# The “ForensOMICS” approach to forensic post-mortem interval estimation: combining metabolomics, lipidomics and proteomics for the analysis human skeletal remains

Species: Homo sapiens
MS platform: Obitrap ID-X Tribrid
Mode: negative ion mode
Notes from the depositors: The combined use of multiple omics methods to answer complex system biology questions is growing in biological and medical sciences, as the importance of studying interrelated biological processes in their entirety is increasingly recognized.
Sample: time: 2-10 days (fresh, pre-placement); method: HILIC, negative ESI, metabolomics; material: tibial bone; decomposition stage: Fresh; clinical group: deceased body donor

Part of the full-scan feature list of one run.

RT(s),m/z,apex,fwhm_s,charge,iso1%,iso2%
753,512.876,4.2e4,18,-,-,-
754,412.121,8.2e4,22,-,-,-
754,808.773,4.1e4,5,1,50,-
755,510.879,1.2e5,19,-,-,-
755,464.876,3.7e4,20,-,-,-
755,386.860,3.1e4,21,-,-,-
755,702.807,3.1e4,17,-,-,-
756,588.895,9.5e4,19,-,-,-
756,444.889,5.3e4,19,-,-,-
756,468.895,3.0e4,19,-,-,-
756,684.337,5.0e4,18,-,-,-
756,366.873,3.6e4,19,-,-,-
757,376.902,4.0e4,20,-,-,-
758,520.908,1.5e5,19,1,11,-
758,1027.686,3.0e4,20,-,-,-
758,442.892,1.5e5,19,-,-,-
758,374.905,1.3e5,20,-,-,-
758,504.862,1.3e5,19,-,-,-
758,436.875,1.1e5,20,-,-,-
758,956.861,6.1e4,6,1,91,34
758,759.521,3.3e4,23,-,-,-
758,626.794,3.0e4,16,-,-,-
759,517.297,6.3e4,19,1,41,-
759,506.859,4.4e4,19,-,-,-
759,881.661,7.8e4,41,-,-,-
759,432.863,5.8e4,18,-,-,-
759,574.847,3.6e4,19,-,-,-
759,498.845,3.4e4,19,-,-,-
760,712.835,4.1e4,17,-,-,-
760,508.874,8.2e4,20,-,-,-
760,709.361,3.3e4,17,-,-,-
761,568.836,6.0e4,16,-,-,-
761,656.882,5.6e4,17,-,-,-
761,630.807,4.8e4,17,-,-,-
761,688.389,3.9e4,4,-,-,-
761,727.387,3.6e4,10,-,-,-
761,1055.773,3.2e4,18,-,-,-
761,998.685,3.2e4,17,-,-,-
761,873.698,3.1e4,14,-,-,-
761,1093.844,3.1e4,8,1,77,-
